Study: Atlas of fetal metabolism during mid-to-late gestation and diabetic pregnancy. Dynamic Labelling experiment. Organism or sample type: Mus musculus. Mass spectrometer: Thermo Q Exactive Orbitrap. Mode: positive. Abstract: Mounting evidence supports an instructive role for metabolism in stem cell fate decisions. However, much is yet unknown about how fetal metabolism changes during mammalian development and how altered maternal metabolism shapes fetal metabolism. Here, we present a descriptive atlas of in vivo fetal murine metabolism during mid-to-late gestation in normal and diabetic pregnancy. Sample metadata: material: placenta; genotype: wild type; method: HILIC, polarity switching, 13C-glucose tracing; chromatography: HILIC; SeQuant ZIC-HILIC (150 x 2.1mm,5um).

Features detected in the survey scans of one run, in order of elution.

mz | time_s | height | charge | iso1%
124.0755 | 591 | 7.1e3 | - | -
146.0807 | 591 | 7.0e3 | - | -
211.1687 | 591 | 6.5e3 | - | -
280.2625 | 591 | 5.7e3 | - | -
141.0654 | 591 | 4.9e3 | - | -
113.1184 | 591 | 4.8e3 | - | -
278.5715 | 594 | 8.0e4 | - | -
400.1438 | 594 | 5.0e4 | - | -
846.3056 | 594 | 4.4e4 | 1 | 34
134.0444 | 594 | 4.2e4 | - | -
277.1018 | 594 | 3.7e4 | - | -
829.2790 | 594 | 3.3e4 | 1 | 38
338.3401 | 594 | 2.5e4 | 1 | 25
279.0922 | 594 | 2.5e4 | - | -
562.1960 | 594 | 2.4e4 | - | -
259.0915 | 594 | 2.4e4 | - | -
875.0368 | 594 | 2.0e4 | - | -
951.0211 | 594 | 1.7e4 | - | -
831.0733 | 594 | 1.5e4 | - | -
137.9827 | 594 | 1.3e4 | - | -
142.1222 | 594 | 1.2e4 | - | -
176.0913 | 594 | 7.3e3 | - | -
701.0824 | 594 | 7.1e3 | - | -
256.2624 | 594 | 6.5e3 | - | -
369.0219 | 594 | 6.4e3 | - | -
140.0702 | 594 | 6.2e3 | - | -
154.0439 | 594 | 5.2e3 | - | -
262.8869 | 598 | 8.2e4 | - | -
355.0175 | 598 | 4.9e4 | - | -
263.0863 | 598 | 4.5e4 | - | -
284.8686 | 598 | 4.5e4 | - | -
245.0759 | 598 | 3.6e4 | - | -
851.2603 | 598 | 2.8e4 | 1 | 37
382.8356 | 598 | 2.5e4 | - | -
183.9645 | 598 | 2.4e4 | - | -
180.8939 | 598 | 1.8e4 | - | -
354.0248 | 598 | 1.6e4 | - | -
404.8170 | 598 | 1.4e4 | - | -
158.9121 | 598 | 1.3e4 | - | -
172.0962 | 598 | 1.0e4 | - | -
